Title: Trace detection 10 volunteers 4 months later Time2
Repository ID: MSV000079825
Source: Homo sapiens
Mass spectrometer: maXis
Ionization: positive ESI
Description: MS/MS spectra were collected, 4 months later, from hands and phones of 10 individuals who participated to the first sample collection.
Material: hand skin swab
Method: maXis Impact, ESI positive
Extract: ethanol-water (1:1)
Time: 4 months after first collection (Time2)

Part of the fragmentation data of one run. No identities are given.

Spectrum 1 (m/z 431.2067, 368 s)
89.061 500
136.926 483
158.962 603
250.180 595
345.202 492
378.773 745
380.241 579
391.781 523
429.199 999
429.316 793

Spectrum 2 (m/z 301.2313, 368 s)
97.066 280
107.086 232
109.101 176
121.098 393
123.118 147
191.178 667
209.190 999
227.201 219
283.227 223
299.347 321

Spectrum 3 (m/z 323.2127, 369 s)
97.097 284
117.067 296
169.085 284
169.121 296
177.166 325
210.147 272
259.168 272
281.180 307
303.190 290
321.240 999

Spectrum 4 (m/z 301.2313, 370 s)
81.071 242
109.100 359
121.105 249
122.102 235
125.130 260
191.178 999
209.185 722
210.194 235
220.092 245
299.346 551

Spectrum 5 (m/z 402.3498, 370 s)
151.102 32
199.069 41
283.263 999
284.267 198
299.163 37
300.170 51
328.244 28
365.201 30
400.252 58
400.347 31

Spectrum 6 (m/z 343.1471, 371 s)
105.033 310
106.038 26
114.104 32
117.052 25
155.104 26
163.076 999
164.080 185
240.229 48
263.231 28
298.300 26

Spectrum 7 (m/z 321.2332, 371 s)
97.101 379
165.162 441
245.225 730
263.243 999
269.105 386
273.132 455
285.176 461
285.219 386
301.203 427
319.223 461

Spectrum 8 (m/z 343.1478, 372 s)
105.032 310
106.041 29
121.065 31
163.076 999
164.078 138
221.118 41
224.135 25
240.240 39
300.173 26
327.246 28

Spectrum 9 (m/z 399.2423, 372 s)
98.984 122
151.093 150
199.075 999
226.103 117
283.262 683
296.294 298
297.287 133
299.161 788
300.168 133
319.285 342

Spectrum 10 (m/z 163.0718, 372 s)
102.969 123
105.033 504
106.037 106
106.860 39
148.110 136
163.075 999

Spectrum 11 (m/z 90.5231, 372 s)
79.016 721
80.015 202
88.023 999
88.205 99
88.227 103
90.522 309

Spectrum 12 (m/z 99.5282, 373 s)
81.137 371
88.003 999
91.501 887

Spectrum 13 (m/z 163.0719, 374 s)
89.056 243
100.955 232
101.019 80
105.033 999
127.852 49
135.040 273
135.107 156
135.980 205
163.075 935

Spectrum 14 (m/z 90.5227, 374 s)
79.016 835
79.516 197
80.618 117
88.023 999
90.523 431

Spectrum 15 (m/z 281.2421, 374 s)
111.118 396
119.084 436
149.135 700
151.114 557
161.132 551
169.117 626
219.212 666
245.226 580
246.225 632
263.238 999

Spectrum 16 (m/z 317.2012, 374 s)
89.061 999
93.070 712
97.099 739
244.111 766
249.919 561
254.255 793
267.162 712
270.285 739
297.235 739
301.215 808

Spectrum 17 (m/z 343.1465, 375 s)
97.103 21
105.033 331
131.091 24
163.076 999
164.078 141
321.240 22
341.090 28
341.169 31

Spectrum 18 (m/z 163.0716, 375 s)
91.052 148
104.005 124
105.032 625
106.033 131
106.895 61
106.955 63
117.974 121
163.075 999

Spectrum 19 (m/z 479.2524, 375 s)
124.077 427
146.092 368
270.157 374
365.135 999
368.690 397
399.304 526
400.716 403
429.254 391
473.257 362
477.290 596

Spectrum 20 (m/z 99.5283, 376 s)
79.878 88
81.013 296
82.013 240
88.005 527
88.022 999
97.009 551
97.026 536

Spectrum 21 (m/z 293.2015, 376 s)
125.099 626
134.051 891
149.139 662
150.025 602
179.142 758
193.157 674
198.998 782
251.128 819
276.186 710
277.216 999

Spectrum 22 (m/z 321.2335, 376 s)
111.117 494
195.126 473
271.057 536
276.146 494
281.149 715
291.158 589
297.173 600
305.165 526
319.180 526
319.222 999

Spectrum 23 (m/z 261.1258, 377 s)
93.066 717
137.126 999
155.982 774
203.138 647
220.136 844
233.078 605
235.093 943
238.130 872
242.130 830
246.885 802

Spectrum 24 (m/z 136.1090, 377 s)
107.017 101
117.958 71
118.038 85
121.091 64
136.111 999

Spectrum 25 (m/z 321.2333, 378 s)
109.098 790
123.117 615
167.049 670
175.156 538
277.150 636
280.136 582
281.253 999
303.223 582
312.148 538
319.224 670

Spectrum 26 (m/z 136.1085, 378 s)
82.964 72
110.031 79
110.100 37
117.954 64
121.089 59
136.112 999

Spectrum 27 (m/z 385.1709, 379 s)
100.119 239
142.940 314
200.151 260
264.120 243
271.164 264
343.213 433
344.200 252
367.273 351
383.183 999
383.220 272

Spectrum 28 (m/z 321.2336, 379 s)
83.081 533
90.978 799
123.119 523
163.147 609
176.066 523
185.146 714
201.076 790
211.176 600
263.241 999
302.155 638

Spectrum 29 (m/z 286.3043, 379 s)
76.073 903
94.966 985
109.100 753
111.078 725
121.011 890
128.114 999
137.106 725
203.099 835
239.102 725
268.299 835

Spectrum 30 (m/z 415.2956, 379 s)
82.076 362
89.059 648
169.023 399
262.163 362
297.278 999
298.284 794
333.293 502
334.301 518
394.240 448
413.382 427

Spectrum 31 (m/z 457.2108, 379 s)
133.086 231
195.126 221
297.207 208
315.221 204
333.138 212
377.168 255
377.325 999
378.329 331
395.180 427
455.333 662

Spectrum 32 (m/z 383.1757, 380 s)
85.100 296
91.052 253
142.939 999
303.225 316
341.213 789
359.223 479
360.240 393
361.249 303
380.748 256
381.257 290

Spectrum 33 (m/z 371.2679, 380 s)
139.150 446
155.114 482
165.069 438
209.047 453
245.064 453
258.006 417
268.265 841
283.261 999
284.260 453
310.306 661

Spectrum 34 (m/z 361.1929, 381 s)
109.100 106
226.225 135
267.263 93
269.261 97
281.244 999
282.251 166
310.164 129
330.189 139
332.168 128
341.307 102

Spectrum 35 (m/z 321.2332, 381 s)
151.146 649
153.164 711
182.165 731
221.218 690
271.096 659
279.115 628
286.151 608
302.217 639
303.221 649
319.228 999

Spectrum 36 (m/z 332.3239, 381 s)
91.053 526
106.082 144
131.109 137
213.159 154
226.061 156
240.266 999
241.274 252
289.159 271
300.141 158
330.255 154

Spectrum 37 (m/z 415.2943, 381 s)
116.072 219
187.060 242
297.281 999
298.281 424
301.153 410
315.216 370
333.300 363
377.169 350
395.175 545
415.300 969

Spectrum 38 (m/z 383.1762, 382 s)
100.119 172
130.060 178
142.936 999
187.027 172
198.231 178
226.090 217
268.269 169
325.171 175
339.344 209
359.228 440

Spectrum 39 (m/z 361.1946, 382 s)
97.103 112
125.097 120
137.096 120
163.071 108
191.110 147
199.003 120
281.245 999
282.248 501
301.140 180
302.151 103

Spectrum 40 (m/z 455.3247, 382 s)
95.086 436
249.180 422
265.181 456
291.155 409
364.220 496
377.323 845
385.194 436
395.180 416
413.278 469
453.288 999

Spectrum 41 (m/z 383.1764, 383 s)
91.052 351
95.084 321
142.939 999
303.222 410
325.243 333
339.352 327
342.226 482
345.217 339
359.225 577
381.023 363

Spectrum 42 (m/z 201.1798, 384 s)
83.050 641
89.059 913
95.091 707
107.086 650
131.109 697
135.102 650
137.050 594
170.102 678
179.107 999
198.123 612

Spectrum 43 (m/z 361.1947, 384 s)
185.083 170
220.281 160
232.073 168
247.186 170
281.244 999
281.724 170
282.244 186
301.136 213
301.216 202
325.958 163

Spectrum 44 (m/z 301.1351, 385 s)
90.055 999
97.103 632
131.038 521
165.121 478
255.176 461
259.200 615
263.237 512
268.703 529
270.134 555
285.250 470

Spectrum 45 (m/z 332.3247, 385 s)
91.053 424
92.057 188
149.134 156
227.201 975
228.205 158
236.093 158
240.269 999
241.269 448
290.087 183
324.193 153

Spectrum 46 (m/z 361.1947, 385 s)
175.101 143
245.072 147
247.145 128
281.243 999
282.248 380
301.146 162
302.144 231
303.145 128
310.154 143
347.151 128

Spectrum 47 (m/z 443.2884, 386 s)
87.083 645
255.214 551
313.148 551
363.315 672
369.340 654
383.183 710
416.270 728
420.229 635
428.224 597
441.316 999

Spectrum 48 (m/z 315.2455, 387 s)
83.087 425
109.101 771
111.079 433
121.097 496
135.115 747
167.141 433
186.214 440
223.208 795
224.869 598
297.241 999

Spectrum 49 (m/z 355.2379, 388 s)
97.096 884
107.068 873
139.115 827
244.213 746
245.069 838
247.117 999
331.307 712
338.337 712
353.205 666
353.354 941

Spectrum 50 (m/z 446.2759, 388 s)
89.057 769
149.066 758
155.094 758
166.089 725
177.105 758
205.123 867
217.058 845
409.274 736
435.320 758
444.296 999

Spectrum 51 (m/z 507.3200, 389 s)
102.090 429
175.129 512
381.188 551
404.797 455
421.223 980
422.219 615
504.252 999
504.811 532
505.319 724
505.762 672

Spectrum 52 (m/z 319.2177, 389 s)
142.972 741
191.148 947
257.138 810
297.180 758
302.179 568
303.140 999
303.287 689
308.676 810
317.221 672
317.264 913

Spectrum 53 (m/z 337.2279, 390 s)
85.099 654
99.117 999
138.100 570
142.939 644
264.152 644
274.192 654
277.123 588
283.263 635
335.125 598
335.721 625

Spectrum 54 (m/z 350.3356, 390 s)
95.084 820
105.076 807
109.100 846
215.136 884
235.163 743
251.116 731
253.078 756
320.241 999
321.315 833
329.738 897

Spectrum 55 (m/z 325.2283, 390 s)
85.107 154
125.095 139
128.104 165
157.128 132
221.180 123
263.236 130
295.183 141
307.248 119
315.154 121
325.233 999

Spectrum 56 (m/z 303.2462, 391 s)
85.104 276
95.084 329
97.102 237
109.101 226
137.126 268
151.151 264
211.205 490
212.208 505
258.134 321
285.241 999

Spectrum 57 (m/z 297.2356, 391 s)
109.100 203
123.112 203
139.108 205
155.141 258
183.139 999
184.139 242
233.226 212
251.234 481
279.233 576
297.238 299

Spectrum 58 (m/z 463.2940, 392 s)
251.170 431
253.182 504
271.193 999
272.203 426
315.222 448
359.238 379
421.191 844
439.197 904
440.207 375
460.782 612

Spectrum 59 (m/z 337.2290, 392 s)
95.086 120
125.059 145
159.080 106
201.008 116
221.159 100
223.114 145
224.179 106
245.190 143
334.158 131
337.232 999

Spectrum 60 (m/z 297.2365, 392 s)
121.101 360
151.141 296
169.121 321
169.155 385
183.139 471
251.234 571
257.249 339
278.217 275
279.230 999
280.234 375

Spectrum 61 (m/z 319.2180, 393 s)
95.082 661
137.969 479
223.129 999
233.066 661
233.193 493
235.106 788
245.122 844
249.922 577
291.264 690
317.205 563

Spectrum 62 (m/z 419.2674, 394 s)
101.061 567
137.057 693
195.176 621
253.193 585
319.210 558
341.234 558
343.187 522
395.225 531
417.252 999
417.370 747

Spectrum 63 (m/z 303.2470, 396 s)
85.099 284
97.101 117
109.099 132
111.117 115
198.081 117
211.203 999
212.214 190
229.222 224
285.240 915
286.247 190

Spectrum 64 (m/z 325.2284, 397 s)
96.985 486
109.100 532
117.074 596
165.169 522
171.032 477
195.766 486
265.246 569
281.246 651
285.172 999
323.255 605

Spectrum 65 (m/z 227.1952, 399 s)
83.087 209
95.083 503
121.099 292
135.117 302
153.128 336
171.138 228
191.180 807
209.189 999
210.192 357
227.198 896

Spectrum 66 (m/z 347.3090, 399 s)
89.059 999
95.078 242
115.086 234
125.159 310
133.086 447
151.095 725
283.161 258
283.239 246
309.218 302
347.311 657

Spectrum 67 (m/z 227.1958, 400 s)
135.116 364
136.124 296
143.104 377
153.129 206
185.148 198
191.180 565
192.184 242
209.190 999
210.200 228
227.199 342

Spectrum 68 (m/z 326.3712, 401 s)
97.101 335
172.111 395
184.207 443
186.218 999
284.302 341
285.281 335
286.848 371
307.101 377
307.230 347
310.303 610

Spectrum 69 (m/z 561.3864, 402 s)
132.984 23
237.200 35
401.767 23
424.323 23
471.248 34
476.308 25
538.962 23
559.285 48
559.344 28
561.394 999

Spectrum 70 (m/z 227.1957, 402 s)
85.102 999
90.974 524
93.072 598
95.082 679
113.094 852
191.177 901
192.187 688
208.132 679
209.191 794
210.191 532

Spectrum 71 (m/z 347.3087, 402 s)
83.103 279
89.057 491
115.052 322
119.085 267
127.162 284
151.096 999
345.154 271
345.287 347
345.318 309
347.307 766

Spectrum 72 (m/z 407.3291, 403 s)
89.059 405
127.151 340
133.085 756
177.114 381
239.155 535
257.241 267
301.270 327
325.274 999
326.273 270
341.263 273

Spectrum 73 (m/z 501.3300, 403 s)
222.113 722
253.179 874
271.194 999
299.255 986
305.210 735
367.287 874
493.284 735
499.329 833
499.378 791
499.786 958

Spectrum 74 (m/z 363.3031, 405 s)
85.101 216
89.058 950
125.124 145
133.085 718
169.192 214
170.197 132
177.110 212
195.123 999
318.189 136
319.282 140

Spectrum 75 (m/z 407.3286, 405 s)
89.058 518
95.062 295
133.084 454
151.101 504
239.145 790
325.266 381
339.256 291
341.264 659
353.179 409
407.333 999

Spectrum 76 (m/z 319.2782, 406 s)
89.059 346
107.070 126
113.134 195
133.085 321
134.016 181
151.096 999
203.101 147
207.237 149
254.197 165
301.266 131

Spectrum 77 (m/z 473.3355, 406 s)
89.057 121
117.093 63
124.985 74
133.087 129
195.123 245
391.195 79
391.342 985
392.346 167
393.347 101
471.235 999

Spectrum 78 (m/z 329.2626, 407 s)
109.102 421
121.102 471
135.115 500
219.209 999
237.221 970
238.224 375
265.252 382
282.276 526
311.255 997
329.264 514

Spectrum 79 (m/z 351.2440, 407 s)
97.068 447
99.116 424
109.098 515
152.080 484
198.072 507
263.143 515
304.259 976
307.282 530
320.672 439
349.182 999

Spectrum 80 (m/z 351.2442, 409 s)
85.102 324
124.115 278
161.066 350
202.044 273
229.801 371
236.171 314
304.259 716
305.269 458
349.190 999
349.359 324

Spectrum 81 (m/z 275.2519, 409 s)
86.966 496
89.057 766
107.070 999
108.069 314
124.121 427
190.161 459
244.131 390
253.160 352
256.212 377
269.140 377

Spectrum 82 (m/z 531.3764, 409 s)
259.132 44
301.117 43
305.158 60
376.294 39
407.186 42
505.966 39
510.808 41
521.734 38
528.357 53
531.382 999

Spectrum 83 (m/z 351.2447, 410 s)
81.071 268
85.103 248
178.075 252
220.009 293
282.165 223
304.256 347
304.282 223
310.220 231
349.182 999
349.279 264

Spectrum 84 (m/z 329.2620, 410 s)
97.065 230
121.101 587
135.115 344
149.130 234
219.211 702
220.215 271
237.222 999
255.226 234
282.275 223
311.261 727

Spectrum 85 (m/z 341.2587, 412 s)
92.865 153
107.091 135
163.109 160
171.138 160
202.110 208
230.132 155
265.249 145
283.290 160
320.234 137
339.248 999

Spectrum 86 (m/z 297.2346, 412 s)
95.105 999
151.153 730
198.185 730
217.152 704
220.210 794
243.212 807
262.247 871
263.239 794
277.212 717
281.240 756

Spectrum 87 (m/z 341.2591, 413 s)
152.084 286
163.073 286
189.172 335
213.051 340
281.166 286
281.246 291
297.176 324
324.256 324
339.251 999
339.703 324

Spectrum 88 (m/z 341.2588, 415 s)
95.085 935
110.104 888
127.077 919
140.985 856
142.965 999
191.143 983
281.233 761
297.172 761
326.195 761
339.246 983

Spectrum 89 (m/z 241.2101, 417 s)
95.084 574
111.113 574
129.088 584
149.127 613
181.197 604
185.145 653
205.131 712
212.018 752
214.220 653
223.208 999

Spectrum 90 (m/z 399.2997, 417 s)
127.113 371
163.144 383
181.052 383
206.107 461
225.018 323
299.194 634
339.265 999
353.217 407
382.318 353
397.189 515

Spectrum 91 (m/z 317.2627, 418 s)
75.046 213
97.070 213
109.098 367
110.104 249
225.221 993
226.227 419
243.228 305
299.261 999
300.266 419
317.267 354

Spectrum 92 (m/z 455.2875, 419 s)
90.972 726
96.053 615
149.137 646
366.347 646
416.777 666
423.718 636
436.422 736
453.277 929
453.309 999
453.368 636

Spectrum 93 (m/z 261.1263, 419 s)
93.069 764
94.857 529
140.983 666
172.049 607
229.148 999
230.137 979
240.030 882
243.126 686
243.232 960
259.133 744

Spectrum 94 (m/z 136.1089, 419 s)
107.064 34
121.085 48
123.091 38
134.095 42
134.112 15
136.112 999

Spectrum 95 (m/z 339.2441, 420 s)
99.080 615
185.051 582
197.177 769
211.135 681
237.216 582
296.299 714
297.166 571
315.183 593
337.102 999
337.291 582

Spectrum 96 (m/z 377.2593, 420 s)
85.098 802
95.082 737
111.117 737
177.116 907
195.119 999
295.166 855
338.088 789
355.753 881
361.313 815
375.291 894

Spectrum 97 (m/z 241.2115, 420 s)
83.085 232
97.102 262
109.101 423
135.115 224
137.131 179
167.145 252
205.196 999
223.204 613
224.210 209
241.213 439

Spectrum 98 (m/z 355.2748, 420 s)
107.089 320
115.084 325
123.117 516
163.147 595
165.161 999
245.223 718
263.237 987
313.003 348
337.277 657
340.302 331

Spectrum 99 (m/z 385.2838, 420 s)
107.072 827
139.110 796
155.017 999
230.103 983
324.336 842
329.214 811
334.173 811
343.069 983
355.353 983
383.318 937

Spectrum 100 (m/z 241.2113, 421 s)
109.100 292
121.100 240
129.088 257
135.115 241
139.110 251
149.132 332
205.195 833
206.195 232
223.205 999
241.215 504

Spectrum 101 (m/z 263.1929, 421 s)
147.991 166
159.957 202
195.095 134
222.181 157
238.004 237
239.037 206
241.118 202
259.119 125
261.127 287
263.194 999

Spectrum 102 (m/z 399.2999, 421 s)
95.084 500
107.071 999
143.081 605
209.101 874
217.105 500
279.156 548
281.196 567
296.291 538
305.053 519
397.283 711

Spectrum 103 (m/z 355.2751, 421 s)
123.118 74
141.129 66
163.116 76
245.065 73
245.225 131
263.237 85
285.180 187
317.727 74
337.275 132
355.277 999

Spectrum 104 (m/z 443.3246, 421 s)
101.061 252
107.088 293
171.117 272
290.235 322
299.262 314
311.293 281
312.292 330
325.311 260
423.320 392
441.229 999

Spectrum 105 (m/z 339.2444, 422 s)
154.057 822
177.152 569
203.037 999
226.186 721
283.071 657
296.236 708
297.179 721
308.284 645
315.154 645
322.192 733

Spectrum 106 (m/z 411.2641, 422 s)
151.151 462
215.106 475
286.194 475
341.272 441
348.325 558
351.259 510
368.200 482
409.253 999
409.314 930
409.753 454

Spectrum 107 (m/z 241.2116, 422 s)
85.100 612
93.070 350
95.084 312
121.099 359
135.113 362
149.132 999
153.129 356
205.195 952
223.204 702
241.215 799

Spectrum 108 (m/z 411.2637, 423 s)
105.065 474
123.117 416
153.122 511
156.134 408
307.269 438
346.220 416
350.352 613
393.347 445
401.189 489
409.258 999

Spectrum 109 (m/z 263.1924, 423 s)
109.100 391
173.133 251
177.094 307
203.142 356
222.079 475
223.099 363
230.124 245
240.918 356
259.014 286
263.196 999

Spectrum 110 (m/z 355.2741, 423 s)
99.088 595
111.122 577
137.159 733
149.135 742
158.994 650
161.132 577
173.089 595
173.131 623
245.233 999
263.240 623

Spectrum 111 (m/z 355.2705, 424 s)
99.080 143
149.132 161
232.094 201
245.230 157
288.929 253
294.176 147
337.215 138
337.260 143
353.180 136
355.275 999

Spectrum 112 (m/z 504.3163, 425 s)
149.091 681
151.082 747
166.091 955
250.221 735
289.192 670
341.228 714
463.256 681
468.295 747
491.311 724
502.357 999

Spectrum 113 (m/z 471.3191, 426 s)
89.065 197
149.136 208
166.088 177
217.193 180
269.179 182
373.212 208
440.258 177
445.321 194
454.354 182
469.315 999

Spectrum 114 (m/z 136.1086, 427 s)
91.056 63
95.087 64
109.071 55
117.104 50
120.079 63
121.087 153
122.081 32
136.112 999

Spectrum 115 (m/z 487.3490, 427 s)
137.105 611
185.077 592
318.733 698
446.166 659
466.263 611
466.788 630
484.816 669
485.240 999
485.327 601
485.368 815

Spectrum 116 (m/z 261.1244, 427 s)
167.005 999
190.038 684
203.143 666
231.016 906
233.229 888
243.203 481

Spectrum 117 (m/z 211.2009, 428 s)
81.068 707
83.082 558
85.102 441
95.086 999
96.086 474
97.100 428
109.102 616
123.116 636
171.169 422
191.121 422

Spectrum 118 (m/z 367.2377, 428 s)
201.162 120
206.096 110
260.194 115
272.070 133
285.131 113
303.183 125
325.211 134
344.181 145
365.265 678
367.243 999
